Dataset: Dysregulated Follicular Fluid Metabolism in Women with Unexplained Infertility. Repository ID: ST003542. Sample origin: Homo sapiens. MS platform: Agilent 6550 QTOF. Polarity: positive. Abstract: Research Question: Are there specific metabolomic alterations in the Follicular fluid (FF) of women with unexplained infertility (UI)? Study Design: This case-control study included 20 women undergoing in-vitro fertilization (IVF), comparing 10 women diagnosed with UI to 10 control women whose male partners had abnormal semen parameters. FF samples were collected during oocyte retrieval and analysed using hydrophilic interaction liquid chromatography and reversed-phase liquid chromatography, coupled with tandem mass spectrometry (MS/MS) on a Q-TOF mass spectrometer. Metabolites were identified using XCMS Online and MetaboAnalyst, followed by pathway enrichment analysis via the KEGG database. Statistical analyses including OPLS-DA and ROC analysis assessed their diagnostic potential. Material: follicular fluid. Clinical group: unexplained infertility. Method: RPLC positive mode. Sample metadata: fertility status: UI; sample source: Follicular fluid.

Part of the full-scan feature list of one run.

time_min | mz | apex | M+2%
9.31 | 578.274 | 2.4e3 | -
9.31 | 840.568 | 2.3e3 | -
9.31 | 326.303 | 2.0e3 | -
9.39 | 329.245 | 1.3e4 | -
9.39 | 232.074 | 9.0e3 | -
9.39 | 297.219 | 8.2e3 | -
9.39 | 464.311 | 8.1e3 | -
9.39 | 381.311 | 7.7e3 | -
9.39 | 692.488 | 7.7e3 | -
9.39 | 250.084 | 7.3e3 | -
9.39 | 353.261 | 7.1e3 | -
9.39 | 395.292 | 6.4e3 | -
9.39 | 560.308 | 5.7e3 | -
9.39 | 255.229 | 4.2e3 | -
9.39 | 287.233 | 3.6e3 | -
9.39 | 308.293 | 3.5e3 | -
9.39 | 351.228 | 3.3e3 | -
9.39 | 407.266 | 3.3e3 | -
9.39 | 596.274 | 3.2e3 | -
9.39 | 444.377 | 2.9e3 | -
9.39 | 653.295 | 2.9e3 | -
9.39 | 580.289 | 2.8e3 | -
9.39 | 277.250 | 2.8e3 | -
9.39 | 384.191 | 2.8e3 | -
9.39 | 698.353 | 2.7e3 | -
9.39 | 204.079 | 2.6e3 | -
9.39 | 592.337 | 2.6e3 | -
9.39 | 415.250 | 2.6e3 | -
9.39 | 173.131 | 2.5e3 | -
9.39 | 368.281 | 2.4e3 | -
9.39 | 177.163 | 2.4e3 | -
9.39 | 384.250 | 2.4e3 | -
9.39 | 271.239 | 2.3e3 | -
9.39 | 207.173 | 2.3e3 | -
9.39 | 203.178 | 2.1e3 | -
9.39 | 412.320 | 2.0e3 | -
9.39 | 787.455 | 1.9e3 | -
9.42 | 307.261 | 1.5e4 | -
9.42 | 265.251 | 1.5e4 | -
9.42 | 530.355 | 1.4e4 | -
9.42 | 609.276 | 1.4e4 | -
9.42 | 423.357 | 1.3e4 | -
9.42 | 815.506 | 1.1e4 | -
9.42 | 441.369 | 1.0e4 | -
9.42 | 118.086 | 1.0e4 | -
9.42 | 301.139 | 9.7e3 | -
9.42 | 298.343 | 8.1e3 | -
9.42 | 504.304 | 8.1e3 | -
9.42 | 465.354 | 7.6e3 | -
9.42 | 353.242 | 6.5e3 | -
9.42 | 238.251 | 6.1e3 | -
9.42 | 287.199 | 6.0e3 | -
9.42 | 463.337 | 5.8e3 | -
9.42 | 354.333 | 5.7e3 | -
9.42 | 487.335 | 5.5e3 | -
9.42 | 442.369 | 5.2e3 | -
9.42 | 429.331 | 5.2e3 | -
9.42 | 414.352 | 5.2e3 | -
9.42 | 529.330 | 4.9e3 | -
9.42 | 504.434 | 4.7e3 | -
9.42 | 318.276 | 4.6e3 | -
9.42 | 375.286 | 4.6e3 | -
9.42 | 675.462 | 4.3e3 | -
9.42 | 409.333 | 4.2e3 | -
9.42 | 249.183 | 4.0e3 | -
9.42 | 288.266 | 4.0e3 | -
9.42 | 425.302 | 3.9e3 | -
9.42 | 411.284 | 3.9e3 | -
9.42 | 251.045 | 3.9e3 | -
9.42 | 602.292 | 3.6e3 | -
9.42 | 240.267 | 3.4e3 | -
9.42 | 667.385 | 3.2e3 | -
9.42 | 429.297 | 3.1e3 | -
9.42 | 109.064 | 2.9e3 | -
9.42 | 433.327 | 2.8e3 | -
9.42 | 461.321 | 2.8e3 | -
9.42 | 289.252 | 2.8e3 | -
9.42 | 439.352 | 2.8e3 | -
9.42 | 299.235 | 2.8e3 | -
9.42 | 594.353 | 2.7e3 | -
9.42 | 598.455 | 2.7e3 | -
9.42 | 623.359 | 2.7e3 | -
9.42 | 313.214 | 2.7e3 | -
9.42 | 323.254 | 2.6e3 | -
9.42 | 141.069 | 2.5e3 | -
9.42 | 279.092 | 2.5e3 | -
9.42 | 412.285 | 2.4e3 | -
9.42 | 329.209 | 2.4e3 | -
9.42 | 201.162 | 2.2e3 | -
9.42 | 167.070 | 2.2e3 | -
9.42 | 195.100 | 2.2e3 | -
9.42 | 581.302 | 2.2e3 | -
9.42 | 443.234 | 2.1e3 | -
9.42 | 215.177 | 2.0e3 | -
9.42 | 348.288 | 2.0e3 | -
9.42 | 371.327 | 2.0e3 | -
9.42 | 342.262 | 2.0e3 | -
9.47 | 337.213 | 1.3e4 | -
9.47 | 838.574 | 1.2e4 | -
9.47 | 494.356 | 1.2e4 | -
9.47 | 283.263 | 9.9e3 | -
9.47 | 247.240 | 7.2e3 | -
9.47 | 736.514 | 6.9e3 | -
9.47 | 452.372 | 6.9e3 | -
9.47 | 419.290 | 6.6e3 | -
9.47 | 358.365 | 5.3e3 | -
9.47 | 431.313 | 3.8e3 | -
9.47 | 528.420 | 3.7e3 | -
9.47 | 719.488 | 3.6e3 | -
9.47 | 235.167 | 3.3e3 | -
9.47 | 328.318 | 3.2e3 | -
9.47 | 351.287 | 2.9e3 | -
9.47 | 405.780 | 2.8e3 | -
9.47 | 121.064 | 2.7e3 | -
9.47 | 355.280 | 2.7e3 | -
9.47 | 391.340 | 2.5e3 | -
9.47 | 642.476 | 2.4e3 | -
9.47 | 363.284 | 2.3e3 | -
9.47 | 300.287 | 2.3e3 | -
9.47 | 453.361 | 2.1e3 | -
9.47 | 363.321 | 2.1e3 | -
9.47 | 702.527 | 2.0e3 | -
9.47 | 273.218 | 1.9e3 | -
9.47 | 455.310 | 1.8e3 | -
9.53 | 341.302 | 1.3e4 | -
9.53 | 859.531 | 5.8e3 | -
9.53 | 780.538 | 4.7e3 | -
9.53 | 303.266 | 3.5e3 | -
9.53 | 590.358 | 3.2e3 | -
9.53 | 456.240 | 3.2e3 | -
9.53 | 314.230 | 2.8e3 | -
9.53 | 285.256 | 2.7e3 | -
9.53 | 582.312 | 2.4e3 | -
9.53 | 428.304 | 2.3e3 | -
9.57 | 837.550 | 1.3e4 | -
9.57 | 598.290 | 8.4e3 | 35
9.57 | 882.600 | 6.0e3 | -
9.57 | 608.318 | 3.5e3 | -
9.57 | 711.411 | 2.6e3 | -
9.65 | 466.327 | 9.2e3 | -
9.65 | 318.313 | 6.1e3 | -
9.65 | 598.382 | 5.7e3 | -
9.65 | 281.661 | 5.3e3 | -
9.65 | 393.343 | 4.3e3 | -
9.65 | 427.793 | 3.8e3 | -
9.65 | 441.293 | 3.5e3 | -
9.65 | 824.564 | 3.5e3 | -
9.65 | 356.212 | 3.2e3 | -
9.71 | 534.387 | 1.1e4 | -
9.71 | 805.021 | 1.1e4 | -
9.71 | 568.373 | 1.0e4 | -
9.71 | 881.577 | 6.5e3 | -
9.71 | 449.806 | 5.3e3 | -
9.71 | 535.352 | 4.8e3 | -
9.71 | 378.224 | 3.1e3 | -
9.71 | 808.028 | 3.0e3 | -
9.71 | 797.534 | 3.0e3 | -
9.71 | 567.378 | 2.4e3 | -
9.71 | 608.384 | 2.1e3 | -
9.76 | 564.379 | 1.2e4 | -
9.76 | 311.308 | 1.1e4 | -
9.76 | 332.329 | 9.8e3 | -
9.76 | 926.628 | 3.8e3 | -
9.76 | 903.558 | 3.6e3 | -
9.76 | 355.258 | 3.4e3 | -
9.82 | 454.386 | 1.2e4 | -
9.82 | 942.628 | 1.1e4 | -
9.82 | 411.360 | 9.1e3 | -
9.82 | 532.371 | 7.9e3 | -
9.82 | 268.298 | 6.7e3 | -
9.82 | 471.819 | 4.8e3 | -
9.82 | 320.295 | 4.6e3 | -
9.82 | 295.260 | 4.5e3 | -
9.82 | 357.276 | 4.0e3 | -
9.82 | 463.304 | 3.7e3 | -
9.82 | 228.195 | 3.6e3 | -
9.82 | 563.381 | 3.5e3 | -
9.82 | 572.319 | 3.5e3 | -
9.82 | 925.603 | 2.9e3 | -
9.82 | 970.654 | 2.4e3 | -
9.87 | 535.394 | 1.4e4 | -
9.87 | 512.425 | 1.2e4 | -
9.87 | 319.261 | 1.1e4 | -
9.87 | 486.446 | 8.5e3 | -
9.87 | 365.302 | 8.0e3 | -
9.87 | 423.327 | 7.4e3 | -
9.87 | 319.297 | 7.3e3 | -
9.87 | 576.399 | 6.8e3 | -
9.87 | 986.654 | 6.3e3 | -
9.87 | 493.832 | 4.7e3 | -
9.87 | 409.341 | 4.1e3 | -
9.87 | 498.410 | 4.0e3 | -
9.87 | 280.262 | 3.9e3 | -
9.87 | 343.261 | 3.8e3 | -
9.87 | 293.282 | 3.6e3 | -
9.87 | 485.320 | 3.5e3 | -
9.87 | 293.244 | 3.4e3 | -
9.87 | 309.277 | 3.4e3 | -
9.87 | 221.151 | 3.2e3 | -
9.87 | 427.314 | 2.7e3 | -
